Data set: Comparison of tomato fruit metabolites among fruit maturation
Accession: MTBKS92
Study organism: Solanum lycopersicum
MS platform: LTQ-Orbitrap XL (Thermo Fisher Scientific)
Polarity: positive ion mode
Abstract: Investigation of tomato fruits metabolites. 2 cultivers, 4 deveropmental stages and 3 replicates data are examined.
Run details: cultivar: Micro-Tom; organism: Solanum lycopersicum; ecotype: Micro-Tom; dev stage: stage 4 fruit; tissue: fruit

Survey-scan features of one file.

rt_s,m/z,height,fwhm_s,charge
1252,853.082,1.4e5,15,-
1252,657.328,1.1e5,11,-
1252,1271.278,9.6e4,10,-
1252,1270.936,8.7e4,11,-
1252,189.735,8.5e4,18,-
1252,870.067,7.9e4,11,-
1252,939.944,6.9e4,15,2
1252,189.727,6.3e4,17,-
1252,578.300,5.4e4,13,-
1252,658.106,4.6e4,8,-
1252,756.453,4.1e4,17,-
1253,677.783,3.4e5,21,2
1253,474.256,1.7e5,18,-
1253,685.769,8.8e4,21,2
1253,189.741,8.3e4,18,-
1253,578.118,7.3e4,18,-
1253,592.372,6.0e4,21,-
1253,916.490,5.1e4,10,-
1253,574.374,4.7e4,13,-
1253,217.071,4.6e4,181,-
1253,1030.522,4.2e4,11,-
1253,860.724,4.1e4,14,-
1255,525.286,1.9e5,8,2
1255,869.733,1.0e5,18,-
1255,644.846,1.0e5,18,-
1255,457.129,8.2e4,18,-
1255,444.751,7.1e4,21,-
1255,443.182,5.9e4,21,-
1255,1160.577,5.7e4,11,2
1255,578.051,5.4e4,14,-
1255,888.495,4.3e4,6,-
1256,194.081,2.3e5,163,-
1256,496.877,1.7e5,13,3
1256,644.299,1.6e5,10,-
1256,814.429,1.1e5,6,-
1256,644.273,9.3e4,14,-
1256,644.374,8.8e4,14,-
1256,866.382,6.9e4,17,-
1256,915.748,6.6e4,17,-
1256,502.201,5.1e4,23,-
1256,238.107,4.6e4,240,-
1256,916.083,4.5e4,11,-
1257,737.818,9.4e4,26,2
1257,1034.553,9.1e4,8,-
1257,199.196,7.4e4,16,-
1257,747.821,6.4e4,24,2
1257,578.135,5.2e4,18,-
1257,133.050,5.2e4,31,-
1257,378.043,5.0e4,18,-
1257,213.076,4.8e4,36,-
1257,1277.595,4.1e4,7,-
1259,949.261,3.3e5,9,1
1259,692.312,2.9e5,10,1
1259,317.189,9.7e4,13,-
1259,647.786,9.0e4,21,-
1259,327.493,7.5e4,21,-
1259,1118.949,5.0e4,8,-
1260,499.123,2.5e5,11,1
1260,902.384,1.5e5,10,2
1260,239.164,4.1e4,33,-
1262,680.755,7.3e4,10,-
1262,667.792,7.2e4,20,-
1262,199.197,5.4e4,11,-
1263,525.778,5.6e4,11,2
1263,436.218,3.9e4,11,-
1265,432.347,2.8e5,21,1
1265,734.351,4.6e4,9,-
1266,543.296,1.5e5,11,2
1266,612.410,8.1e4,10,1
1266,704.276,6.8e4,11,1
1266,183.065,5.3e4,186,-
1266,883.286,4.2e4,8,-
1266,175.060,4.0e4,156,-
1268,1068.559,1.6e5,11,1
1268,548.307,1.0e5,10,2
1268,1032.537,7.3e4,12,1
1268,235.175,5.1e4,24,-
1268,199.199,4.1e4,15,-
1269,651.310,3.2e5,18,2
1269,828.438,2.3e5,16,1
1269,839.335,6.8e4,18,-
1269,666.385,6.2e4,16,-
1271,237.087,1.0e5,56,-
1271,243.086,8.2e4,196,-
1271,542.288,6.3e4,10,2
1271,1284.586,5.6e4,18,1
1271,325.092,4.8e4,10,-
1273,629.315,1.8e5,14,2
1273,610.395,1.1e5,10,1
1273,186.076,1.0e5,162,-
1273,1240.596,1.0e5,10,1
1273,489.139,7.3e4,10,-
1273,506.166,6.5e4,12,-
1273,255.086,5.9e4,175,-
1273,251.034,5.4e4,128,-
1273,556.260,4.0e4,9,-
1273,207.159,4.0e4,246,-
1275,130.526,7.6e4,51,-
1275,199.204,5.6e4,17,-
1275,200.092,5.4e4,56,-
1275,857.346,5.3e4,17,1
1276,653.325,3.8e5,10,2
1276,832.469,1.8e5,12,1
1276,670.416,5.7e4,10,-
1276,1344.383,5.2e4,10,-
1278,549.296,2.3e5,10,2
1278,624.411,2.0e5,10,1
1278,1080.559,1.6e5,10,1
1278,638.320,6.3e4,13,-
1278,101.060,4.3e4,515,-
1278,907.250,4.1e4,7,-
1280,248.113,8.6e4,88,-
1280,407.191,6.4e4,15,-
1280,214.107,5.2e4,76,-
1280,231.106,4.5e4,114,-
1280,968.506,4.0e4,10,-
1281,253.071,9.0e4,274,-
1281,201.076,7.5e4,272,-
1281,385.092,6.5e4,46,-
1281,424.218,6.2e4,15,-
1281,195.065,4.5e4,161,-
1283,540.273,1.8e5,8,2
1283,606.364,1.2e5,10,1
1283,608.379,5.6e4,11,-
1283,206.045,4.7e4,118,-
1285,224.055,7.2e4,58,-
1288,254.102,3.7e5,214,-
1288,236.092,1.8e5,118,-
1288,146.081,1.3e5,63,-
1288,218.081,1.2e5,237,-
1288,128.071,1.1e5,163,-
1288,1020.298,9.5e4,11,1
1288,225.076,8.7e4,246,-
1288,235.184,7.9e4,29,-
1288,170.081,6.4e4,45,-
1288,136.062,6.0e4,107,-
1288,224.092,5.7e4,191,-
1288,279.988,4.4e4,112,-
1288,376.046,4.1e4,22,-
1289,502.228,6.4e4,11,-
1289,151.039,5.7e4,152,-
1289,485.202,5.1e4,8,-
1289,481.170,4.3e4,9,-
1289,499.181,4.3e4,11,-
1289,516.207,4.1e4,21,-
1291,201.127,1.4e5,11,-
1291,378.044,4.8e4,86,-
1292,252.087,7.3e4,188,-
1292,150.020,4.9e4,45,-
1294,666.385,1.9e5,11,1
1294,238.071,1.6e5,225,-
1294,129.055,9.0e4,210,-
1294,504.332,4.1e4,13,-
1294,684.395,4.1e4,8,-
1294,178.086,4.0e4,74,-
1294,227.091,4.0e4,160,-
1295,570.283,2.1e5,10,2
1295,126.055,1.5e5,191,-
1295,579.289,1.3e5,10,2
1295,111.044,8.7e4,112,-
1295,327.512,5.6e4,38,-
1295,200.044,5.0e4,49,-
1295,597.181,5.0e4,11,-
1295,246.134,3.9e4,54,-
1297,102.168,3.7e5,12,-
1297,268.104,7.3e4,209,-
1297,192.066,6.4e4,122,-
1297,199.208,4.5e4,10,-
1297,229.627,4.1e4,12,-
1298,643.312,1.0e5,10,2
1298,812.443,7.7e4,10,1
1298,784.448,5.0e4,8,-
1299,468.270,3.8e5,11,2
1299,432.347,3.6e5,11,1
1299,756.453,1.6e5,11,1
1299,470.747,5.3e4,12,2
1299,650.390,4.5e4,8,-
1299,414.045,4.1e4,43,-
1299,540.612,4.0e4,57,-
1301,325.113,3.6e5,20,1
1301,919.251,3.5e5,8,1
1301,922.518,5.5e4,12,-
1301,1012.512,5.3e4,11,1
1302,439.196,5.2e4,13,-
1302,1003.271,4.6e4,8,-
1303,682.839,4.1e4,6,2
1305,235.175,5.7e4,28,-
1305,199.211,4.5e4,14,-
1308,1066.543,2.9e5,9,1
1308,533.775,6.2e4,11,2
1308,772.448,4.9e4,8,-
1308,556.304,4.6e4,11,-
1308,687.320,4.6e4,11,2
1309,452.749,1.0e5,11,2
1309,235.177,6.7e4,18,-
1309,534.291,6.4e4,15,2
1309,235.185,5.7e4,40,-
1309,371.722,4.3e4,6,-
1311,1050.548,6.6e4,13,1
1314,572.299,4.0e4,12,-
1320,474.233,2.7e5,13,1
1320,1020.298,8.0e4,9,1
1320,235.176,5.7e4,51,-
1320,157.050,4.0e4,78,-
1321,464.249,4.4e4,22,-
1321,160.097,4.0e4,44,-
1321,209.154,3.9e4,17,-
1323,1080.523,1.4e5,12,1
1323,619.208,8.4e4,12,-
1323,918.469,4.8e4,10,-
1323,215.128,4.2e4,488,-
1325,487.166,5.3e4,15,-
1325,518.223,4.3e4,10,-
1325,181.122,4.0e4,350,-
1326,639.328,2.7e5,10,2
1326,632.320,1.2e5,12,2
1326,476.249,1.1e5,13,1
1326,804.474,8.2e4,10,1
1326,772.448,5.9e4,10,1
1328,623.315,6.5e4,8,2
1328,790.458,5.7e4,10,-
1328,265.023,5.4e4,74,-
1328,622.307,5.0e4,10,2
1328,199.214,5.0e4,20,-
1328,198.076,4.9e4,163,-
1330,967.308,3.7e5,12,1
1330,629.315,1.4e5,10,2
1330,841.219,1.2e5,12,1
1330,784.448,9.7e4,10,-
1330,888.495,4.8e4,12,1
1330,364.233,4.0e4,267,-
1331,1030.522,1.8e5,12,1
1331,574.374,9.9e4,12,1
1331,524.277,6.7e4,12,2
1333,933.266,1.6e5,11,1
1333,900.459,4.5e4,8,-
1335,687.320,7.8e4,10,-
1336,327.505,4.3e4,8,-
1338,951.480,1.1e5,9,1
1338,362.217,4.6e4,408,-
1339,538.155,8.7e4,12,1
1339,677.282,7.0e4,12,-
1339,199.217,4.7e4,14,-
1341,679.297,3.1e5,11,1
1341,270.097,6.4e4,150,-
1341,713.812,5.0e4,9,2
1342,686.265,1.3e5,11,1
1344,781.329,1.1e5,16,1
1345,617.317,6.7e4,11,-
1345,540.947,4.5e4,17,-
1347,634.343,1.1e5,11,1
1347,275.200,1.1e5,11,-
1347,455.264,4.3e4,13,-
1347,293.211,4.1e4,14,-
1348,199.221,5.6e4,11,-
1348,256.082,4.2e4,145,-
1348,104.071,4.2e4,11,-
1348,234.076,4.0e4,128,-
1350,206.081,1.0e5,119,-
1350,199.220,4.4e4,16,-
1353,331.175,5.6e4,12,-
1353,541.281,5.0e4,17,-
1353,756.365,5.0e4,14,-
1355,651.328,6.5e4,11,2
1355,828.474,4.6e4,9,-
1356,490.353,1.7e5,9,1
1356,259.081,5.8e4,12,-
1356,487.166,5.8e4,14,-
1356,561.770,5.4e4,9,2
1356,588.226,4.4e4,7,2
1356,583.752,4.0e4,9,2
1358,235.185,7.2e4,12,-
1358,572.761,5.5e4,14,-
1358,619.208,5.3e4,11,-
1358,473.754,4.8e4,11,-
1358,124.726,4.5e4,8,-
1358,235.176,4.3e4,18,-
1358,376.047,4.1e4,11,-
1359,828.438,1.1e5,11,1
1359,480.744,9.9e4,11,2
1359,284.128,8.6e4,14,-
1359,858.245,7.5e4,12,1
1359,960.480,6.8e4,9,1
1359,496.275,6.7e4,12,-
1359,636.323,6.1e4,12,2
1359,199.224,5.7e4,13,-
1359,327.514,4.3e4,20,-
1359,414.722,4.3e4,8,2
1361,900.495,1.9e5,11,1
1364,778.313,5.0e4,11,-
1366,568.166,5.7e4,13,1
1367,272.113,5.1e4,74,-
1367,137.096,4.2e4,644,-
1369,1044.538,1.9e5,12,1
1369,588.389,1.2e5,12,1
1369,531.286,1.0e5,12,2
1369,556.260,8.9e4,13,1
1369,433.113,5.4e4,13,-
1371,968.506,2.8e5,10,1
1371,789.427,1.4e5,10,1
1371,429.300,1.3e5,12,1
1371,105.720,6.3e4,9,-
1371,447.310,5.8e4,10,-
1371,771.416,5.3e4,10,1
1371,411.289,4.3e4,7,-
1371,609.363,4.3e4,10,-
1373,726.318,8.5e4,12,1
1374,526.293,1.4e5,10,2
1376,578.405,1.9e5,10,1
1376,1034.553,7.0e4,10,1
1379,1062.512,1.8e5,9,1
1379,903.256,1.1e5,9,1
1379,549.278,5.5e4,14,2
1379,255.159,5.5e4,142,-
1381,606.364,3.3e5,10,1
1381,540.273,1.3e5,9,2
1381,235.184,6.8e4,25,-
1381,624.374,5.3e4,13,-
1381,479.249,5.1e4,15,-
1381,327.505,4.5e4,33,-
1382,444.311,5.1e4,10,-
1384,665.325,3.9e4,10,2
1385,695.292,1.2e5,18,1
1385,538.218,1.0e5,17,1
1385,568.166,4.7e4,12,-
1385,271.154,4.4e4,388,-
1388,873.245,1.3e5,12,1
1388,636.323,1.2e5,11,2
1388,243.123,4.0e4,248,-
1390,798.463,9.9e4,11,1
1390,677.282,6.7e4,18,1
1390,448.290,6.6e4,12,-
1390,1028.506,4.9e4,14,1
1390,1254.611,4.1e4,8,1
1391,430.171,3.2e5,14,1
1391,141.091,6.4e4,644,-
1393,195.088,3.1e5,83,-
1395,636.410,2.4e5,10,1
1395,555.296,2.2e5,8,2
1395,659.271,1.3e5,12,1
1395,199.221,5.2e4,88,-
1395,177.034,4.5e4,1415,-
1395,540.612,4.2e4,13,-
1396,937.500,6.2e4,9,1
1396,474.358,4.8e4,10,-
1398,693.277,8.5e4,14,1
1398,267.159,4.8e4,24,-
1400,544.239,9.3e4,10,1
1400,951.313,7.7e4,12,1
1401,1046.553,2.8e5,15,1
1401,532.293,2.0e5,12,2
1401,590.405,1.9e5,14,1
1401,500.213,4.1e4,12,-
1405,612.322,9.0e4,14,1
1408,607.320,6.1e4,14,2
1410,442.280,7.9e4,14,1
1413,923.282,2.5e5,9,1
1413,690.344,5.4e4,9,2
1413,1362.654,5.0e4,10,1
1413,1044.538,4.7e4,10,1
1413,889.480,4.5e4,9,-
1415,847.229,2.4e5,12,1
1415,235.176,7.1e4,14,-
1415,306.191,4.0e4,329,-
1417,314.139,3.6e5,14,1
1419,720.344,6.5e4,12,1
1419,501.139,5.8e4,12,-
1425,172.153,3.9e4,153,-
1427,394.207,2.1e5,14,1
1427,427.378,4.5e4,270,-
1427,346.222,4.3e4,554,-
1427,213.149,4.2e4,378,-
1432,1059.610,4.7e4,7,-
1434,680.437,3.9e4,9,-
1438,466.265,8.5e4,14,-
1438,442.280,6.9e4,14,-
1438,758.381,4.0e4,9,-
1439,304.158,1.1e5,13,-
1439,533.283,5.7e4,47,-
1439,521.129,5.6e4,12,-
1441,1360.639,1.3e5,10,1
1441,904.490,1.1e5,10,1
1441,689.336,7.6e4,7,2
1441,342.133,5.2e4,12,-
1443,594.400,3.7e5,10,1
1443,534.291,2.2e5,8,2
1443,575.358,7.0e4,7,-
1443,688.838,4.3e4,22,-
1443,540.947,4.1e4,14,-
1444,432.347,5.0e4,13,-
1444,327.526,4.6e4,7,-
1451,729.442,1.0e5,12,1
1451,682.838,1.0e5,12,2
1451,275.201,5.4e4,15,-
1453,891.495,2.0e5,10,1
1454,613.155,4.5e4,12,-
1456,1230.612,1.1e5,11,1
1456,624.323,8.1e4,11,2
1456,1048.533,6.5e4,47,-
1456,952.512,6.2e4,9,-
